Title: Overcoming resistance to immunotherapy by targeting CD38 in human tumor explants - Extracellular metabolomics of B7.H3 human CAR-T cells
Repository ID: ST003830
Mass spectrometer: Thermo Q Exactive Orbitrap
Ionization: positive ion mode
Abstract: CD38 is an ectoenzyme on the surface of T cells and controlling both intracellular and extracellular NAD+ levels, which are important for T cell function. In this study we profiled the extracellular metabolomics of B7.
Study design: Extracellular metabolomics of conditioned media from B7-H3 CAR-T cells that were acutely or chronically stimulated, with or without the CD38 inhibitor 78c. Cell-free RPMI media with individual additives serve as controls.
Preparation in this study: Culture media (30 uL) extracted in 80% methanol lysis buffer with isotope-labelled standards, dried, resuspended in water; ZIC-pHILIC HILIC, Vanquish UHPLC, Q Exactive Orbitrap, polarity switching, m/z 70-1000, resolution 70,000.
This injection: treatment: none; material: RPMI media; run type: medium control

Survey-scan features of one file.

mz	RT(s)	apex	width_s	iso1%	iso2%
320.035	622	5.4e5	15	-	-
316.125	622	5.2e5	15	-	-
166.016	622	3.8e5	8	-	-
332.109	623	1.0e6	14	-	-
342.140	623	9.3e5	12	-	-
300.645	624	1.6e6	100	-	-
320.109	624	5.5e5	14	-	-
152.048	625	7.3e5	126	-	-
170.056	625	4.9e5	10	-	-
188.067	625	4.3e5	12	-	-
298.053	626	2.7e6	15	9	8
172.133	626	2.3e6	136	-	-
88.076	626	1.2e6	78	-	-
303.082	626	8.2e5	10	-	-
255.009	626	5.7e5	13	-	-
290.124	626	4.2e5	62	-	-
271.115	626	3.8e5	15	-	-
289.151	627	5.6e5	16	-	-
109.101	627	5.2e5	75	-	-
235.057	627	4.8e5	14	-	-
191.067	629	1.3e6	15	-	-
173.056	629	5.6e5	17	-	-
258.061	629	4.8e5	10	-	-
76.076	630	1.4e6	16	-	-
190.108	630	1.3e6	73	-	-
210.061	630	6.1e5	17	-	-
214.083	630	5.5e5	35	-	-
192.051	630	5.1e5	23	-	-
109.076	630	3.9e5	38	-	-
318.130	630	3.7e5	36	-	-
236.077	630	3.6e5	10	-	-
215.114	631	1.9e6	13	8	-
172.108	631	1.7e6	20	-	-
317.146	631	1.5e6	13	12	-
338.119	631	9.5e5	23	-	-
155.107	631	4.2e5	126	-	-
74.024	632	7.4e5	7	-	-
307.161	632	3.7e5	21	-	-
912.533	632	3.7e5	8	-	-
231.098	633	1.9e6	28	12	-
284.995	633	1.0e6	10	-	-
525.021	633	5.3e5	8	-	-
327.140	633	4.5e5	22	-	-
278.987	634	3.6e6	8	-	-
235.093	634	2.9e6	10	8	-
309.129	634	2.4e6	15	-	-
232.140	634	1.0e6	8	-	-
195.026	634	9.3e5	10	-	-
304.027	634	9.3e5	8	-	-
245.023	634	6.6e5	9	-	-
251.042	634	6.2e5	10	-	-
503.024	634	6.1e5	6	-	-
153.999	634	5.9e5	10	-	-
177.999	634	5.2e5	13	-	-
371.058	634	4.2e5	6	-	-
224.004	634	4.1e5	9	-	-
280.984	634	4.0e5	9	-	-
120.011	636	1.6e6	12	-	-
338.176	636	1.3e6	8	17	-
481.056	636	9.9e5	7	-	-
74.024	636	8.9e5	7	-	-
285.021	636	8.6e5	9	-	-
220.119	636	6.4e5	24	-	-
151.984	637	2.2e6	9	-	-
296.098	638	2.0e6	13	12	-
318.202	638	1.4e6	9	10	-
319.161	638	1.2e6	9	-	-
257.125	638	4.6e5	9	-	-
278.087	639	2.1e6	14	12	-
293.098	639	1.6e6	9	13	-
275.087	639	1.3e6	18	14	-
127.050	639	1.3e6	17	-	-
211.119	639	9.6e5	23	-	-
262.104	639	8.5e5	27	-	-
331.125	639	5.6e5	9	-	-
212.056	639	5.2e5	8	-	-
206.066	639	3.8e5	6	-	-
351.104	639	3.7e5	6	-	-
203.007	642	9.6e5	30	-	-
656.885	642	8.0e5	7	-	-
276.155	642	5.4e5	14	-	-
201.051	642	3.8e5	9	-	-
232.082	642	3.6e5	73	-	-
112.039	644	7.8e5	12	-	-
403.085	644	5.3e5	12	-	-
314.108	645	2.1e6	13	11	-
414.885	645	1.8e6	10	14	14
357.934	645	1.2e6	12	16	-
540.835	645	4.7e5	16	-	-
336.894	646	3.1e6	10	-	-
400.901	646	1.3e6	9	-	-
98.984	646	1.1e6	9	-	-
433.888	646	1.1e6	12	-	-
256.928	646	1.0e6	9	-	-
140.011	646	5.3e5	9	-	-
300.984	646	5.1e5	15	-	-
620.800	646	3.5e5	12	-	-
122.027	647	2.2e6	29	-	-
438.843	647	1.9e6	14	-	-
148.043	647	7.9e5	21	-	-
176.962	647	5.6e5	21	-	-
152.034	647	4.1e5	16	-	-
143.045	648	2.3e6	12	-	-
207.061	648	9.3e5	22	-	-
174.040	648	6.2e5	12	-	-
145.061	649	7.5e5	12	-	-
358.876	652	4.1e5	19	-	-
244.045	652	3.8e5	19	-	-
280.066	653	1.5e6	10	10	-
146.027	653	4.4e5	39	-	-
309.129	654	2.2e6	7	-	-
239.139	654	1.6e6	215	-	-
339.104	654	1.3e6	17	13	-
365.083	654	1.1e6	10	-	-
223.075	654	1.0e6	8	-	-
142.948	654	6.5e5	30	-	-
364.099	654	4.9e5	14	-	-
347.072	655	2.5e6	10	14	-
230.114	655	2.4e6	17	-	-
279.082	655	1.2e6	10	-	-
495.221	655	4.1e5	10	-	-
198.098	655	4.0e5	13	-	-
233.113	655	3.5e5	9	-	-
194.085	656	6.4e5	31	-	-
203.053	656	5.1e5	9	-	-
293.146	656	3.8e5	13	-	-
263.124	657	2.2e6	16	13	-
295.150	659	6.3e5	15	-	-
471.219	660	2.6e6	14	21	-
340.087	660	1.4e6	9	-	-
353.119	660	1.2e6	8	-	-
318.093	660	1.1e6	8	14	-
525.222	660	1.0e6	7	-	-
245.077	660	7.7e5	9	-	-
288.083	660	6.5e5	8	-	-
317.146	661	7.1e5	18	-	-
261.072	661	4.1e5	18	-	-
337.343	662	5.5e5	16	-	-
301.150	662	5.1e5	16	-	-
198.113	663	5.0e5	99	-	-
257.125	663	4.7e5	16	-	-
265.112	663	4.7e5	21	-	-
278.124	663	4.4e5	15	-	-
341.164	664	2.0e6	10	30	-
363.168	664	2.0e6	12	20	-
548.261	664	1.8e6	10	27	-
247.104	664	1.7e6	12	-	-
521.112	664	1.2e6	10	14	-
257.161	664	7.4e5	10	-	-
340.666	664	5.9e5	9	-	-
260.113	664	5.4e5	16	-	-
245.124	664	5.0e5	15	-	-
158.093	664	4.8e5	10	-	-
171.149	664	4.6e5	132	-	-
70.065	664	4.5e5	29	-	-
362.173	664	4.4e5	14	-	-
333.140	664	4.3e5	15	-	-
518.127	664	4.0e5	10	-	-
440.150	666	2.2e6	12	-	-
359.154	666	2.0e6	13	17	-
519.124	666	1.6e6	10	34	-
457.131	666	1.3e6	14	16	-
353.167	666	6.7e5	13	-	-
84.292	666	6.1e5	13	-	-
202.124	666	4.4e5	10	-	-
393.151	666	4.2e5	8	-	-
673.335	666	4.1e5	6	-	-
415.149	667	9.1e5	12	-	-
217.130	667	7.9e5	24	-	-
203.114	667	7.0e5	12	-	-
170.093	667	5.7e5	20	-	-
275.171	667	5.3e5	14	-	-
305.146	667	5.3e5	16	-	-
291.167	667	5.0e5	13	-	-
337.188	668	3.2e6	13	-	-
175.119	668	2.4e6	16	7	-
262.071	668	5.9e5	13	-	-
309.109	668	5.3e5	14	-	-
337.217	668	4.2e5	10	-	-
187.119	668	3.8e5	14	-	-
309.129	669	2.8e6	5	-	-
200.201	669	6.0e5	107	-	-
212.104	669	5.7e5	39	-	-
295.114	669	4.0e5	22	-	-
553.181	670	7.4e5	9	-	-
206.114	670	7.2e5	17	-	-
231.061	670	4.6e5	9	-	-
346.161	671	5.6e5	22	-	-
331.148	671	4.3e5	16	-	-
111.044	672	7.3e5	27	-	-
314.108	672	6.6e5	9	-	-
133.105	672	6.0e5	56	-	-
130.123	672	3.8e5	13	-	-
323.156	674	1.5e6	13	-	-
274.056	674	1.1e6	12	-	-
130.086	674	1.1e6	20	-	-
114.092	675	2.6e6	37	9	-
210.061	675	2.0e6	10	-	-
203.140	675	4.6e5	8	-	-
291.083	675	3.6e5	10	-	-
112.087	677	2.7e6	31	7	-
116.071	677	2.7e6	30	-	-
204.148	677	9.3e5	16	-	-
158.129	677	5.3e5	14	-	-
369.101	677	4.6e5	10	-	-
414.952	677	3.9e5	19	-	-
315.153	678	2.4e6	14	10	-
130.159	678	2.0e6	45	11	-
138.055	678	1.8e6	12	7	-
252.993	678	1.2e6	23	-	-
207.061	678	6.4e5	15	-	-
172.108	678	6.2e5	17	-	-
291.130	678	6.0e5	10	-	-
365.083	678	5.8e5	14	-	-
292.114	678	4.1e5	21	-	-
234.122	678	3.7e5	13	-	-
300.108	679	1.4e6	10	14	-
181.009	679	6.5e5	35	-	-
120.045	679	4.3e5	10	-	-
299.037	684	6.1e5	12	-	-
258.061	685	6.9e5	12	-	-
417.064	685	4.6e5	12	-	-
236.124	686	8.8e5	21	-	-
247.056	688	4.0e5	10	-	-
221.150	689	5.9e5	13	-	-
452.082	689	3.5e5	13	-	-
427.096	690	1.5e6	12	14	10
434.107	690	6.9e5	12	-	-
157.080	690	3.7e5	52	-	-
234.077	691	6.0e5	57	-	-
381.065	693	6.3e5	12	-	-
240.146	695	1.1e6	33	12	-
295.094	696	1.9e6	13	18	-
145.061	696	9.4e5	19	-	-
464.130	696	9.0e5	14	22	-
229.046	697	3.6e5	21	-	-
130.098	700	3.5e6	36	7	-
276.156	700	5.9e5	11	12	-
311.171	703	3.8e5	25	-	-
291.155	705	6.8e5	26	-	-
192.051	705	5.8e5	11	-	-
273.145	705	5.4e5	26	16	-
262.140	705	4.4e5	27	-	-
293.102	705	4.2e5	14	-	-
173.104	706	9.2e5	13	-	-
331.148	709	5.3e5	24	14	-
364.099	711	1.3e6	13	15	-
347.073	714	1.3e6	12	14	-
201.984	714	9.4e5	12	-	-
147.113	714	9.1e5	21	7	-
238.038	714	4.1e5	9	-	-
619.168	717	2.1e6	12	19	10
307.078	717	7.3e5	11	13	-
164.067	720	2.4e6	15	5	15
195.025	720	2.0e6	9	2	15
141.051	720	7.5e5	17	10	13
124.041	720	4.9e5	14	-	-
236.052	722	4.2e5	8	12	15
262.888	726	5.3e5	8	-	-
142.939	727	8.7e5	20	-	-
292.103	730	5.7e5	41	14	-
657.236	731	6.5e5	41	28	10
201.040	731	5.4e5	14	8	-
137.983	731	4.7e5	13	-	-
244.024	731	3.8e5	15	12	17
202.997	731	3.7e5	15	-	-
248.022	732	3.7e5	8	-	-
133.028	733	6.1e5	9	-	-
274.092	736	1.2e6	35	12	-
353.998	736	4.9e5	11	17	15
274.041	736	3.7e5	13	14	14
297.057	738	1.1e6	14	17	12
256.030	738	9.6e5	14	13	15
215.016	740	6.7e5	11	-	-
117.074	743	1.2e6	4	-	-
101.071	743	1.1e6	6	-	-
70.065	745	2.0e6	6	-	-
191.139	747	1.1e6	12	13	-
230.114	747	5.4e5	23	-	-
118.086	749	1.8e6	5	-	-
315.153	749	1.4e6	15	11	-
155.079	749	6.8e5	16	-	-
126.055	750	1.0e6	90	-	-
163.108	750	5.3e5	18	-	-
134.101	751	3.5e6	15	10	-
70.065	751	2.8e6	12	7	-
344.185	751	3.7e5	13	-	-
177.061	752	1.0e6	12	-	-
240.146	752	6.1e5	39	15	-
134.094	752	5.1e5	14	-	-
177.087	752	4.2e5	15	-	-
118.086	753	2.1e6	5	-	-
189.135	757	1.1e6	21	8	-
319.077	757	4.0e5	11	-	-
118.086	763	2.2e6	9	-	-
130.087	764	2.4e6	6	-	-
128.071	765	2.8e6	13	-	-
229.166	765	3.6e5	21	-	-
132.066	766	1.1e6	85	-	-
144.102	767	5.7e5	15	-	-
130.087	769	2.8e6	11	-	-
128.954	769	5.1e5	48	-	-
102.074	772	1.5e6	29	6	-
118.086	773	2.8e6	13	-	-
251.124	773	6.3e5	22	-	-
90.055	776	6.0e5	45	-	-
156.077	777	3.3e6	40	-	-
89.071	777	4.6e5	66	-	-
203.103	777	4.2e5	48	-	-
203.151	778	7.2e5	17	9	-
309.079	778	5.3e5	13	-	-
118.086	782	2.7e6	6	-	-
319.161	786	1.4e6	29	13	-
130.050	787	1.8e6	51	-	-
244.129	793	6.0e5	49	14	-
118.086	795	3.2e6	15	-	-
104.071	795	2.3e6	19	-	-
129.582	795	5.3e5	5	-	-
132.077	795	4.6e5	29	-	-
144.982	795	4.0e5	83	-	-
145.061	796	1.8e6	11	7	-
110.071	796	5.0e5	74	-	-
202.181	796	4.7e5	98	-	-
133.105	796	4.2e5	82	-	-
325.161	798	1.0e6	14	14	-
290.124	798	6.2e5	96	-	-
156.077	799	3.6e6	26	-	-
131.090	799	2.9e6	5	-	-
337.172	799	2.1e6	81	-	-
487.214	799	6.9e5	14	20	-
165.088	799	4.0e5	68	-	-
147.106	802	9.5e5	8	-	-
189.135	802	8.6e5	16	-	-
147.107	803	1.2e6	7	-	-
128.071	805	3.3e6	7	-	-
246.181	806	2.3e6	19	12	-
147.118	807	1.5e6	19	-	-
213.099	807	1.3e6	28	-	-
366.114	807	7.3e5	22	-	-
168.139	807	3.9e5	77	-	-
149.117	809	1.4e6	17	-	-
147.121	809	9.6e5	20	-	-
194.085	809	5.4e5	28	-	-
130.093	809	5.2e5	19	-	-
147.066	810	6.9e5	13	-	-
582.274	810	6.7e5	38	-	-
912.798	810	4.7e5	13	-	-
148.110	811	2.7e6	17	-	-
191.103	811	1.1e6	16	-	-
315.188	811	8.5e5	16	-	-
131.084	811	7.4e5	10	-	-
101.107	811	6.1e5	16	-	-
210.109	811	5.6e5	23	-	-
207.051	811	3.9e5	19	-	-
136.100	811	3.6e5	20	-	-
191.077	812	3.0e6	22	9	-
169.095	812	2.3e6	17	9	-
293.218	812	8.1e5	13	-	-
359.164	812	8.0e5	20	-	-
600.284	812	4.1e5	23	-	-
112.076	813	9.1e5	17	-	-
154.124	813	8.3e5	17	-	-
99.092	813	6.0e5	17	-	-
130.050	814	8.7e5	14	-	-
130.106	814	6.4e5	12	-	-
147.160	814	5.7e5	19	-	-
901.799	814	4.7e5	14	-	-
130.047	814	3.7e5	19	-	-
130.081	816	1.1e6	8	-	-
214.091	816	8.2e5	30	-	-
912.735	816	3.8e5	7	-	-
147.124	816	3.5e5	15	-	-
90.095	817	4.5e5	14	-	-
118.086	818	3.5e6	19	-	-
234.077	818	7.6e5	83	-	-
147.065	818	4.9e5	16	-	-
233.125	824	6.4e5	13	-	-
274.140	825	6.2e5	23	-	-
128.954	825	3.7e5	13	-	-
101.071	828	3.5e6	13	-	-
175.107	831	2.6e6	25	-	-
219.083	831	1.5e6	13	-	-
70.065	832	2.2e6	7	-	-
567.307	833	4.3e5	7	-	-
74.024	836	4.8e5	7	-	-
720.438	838	6.4e5	20	-	-
73.063	838	5.7e5	12	-	-
131.129	839	1.2e6	24	-	-
131.101	839	1.1e6	10	-	-
213.075	839	9.5e5	30	-	-
697.454	840	2.9e6	17	-	-
871.566	840	1.5e6	13	35	-
177.119	840	1.4e6	24	-	-
175.091	840	1.4e6	10	-	-
177.126	840	1.3e6	21	-	-
220.112	840	7.0e5	14	-	-
175.161	840	4.7e5	12	-	-
175.098	841	8.7e5	17	-	-
179.091	841	8.4e5	33	-	-
546.328	841	5.1e5	23	-	-
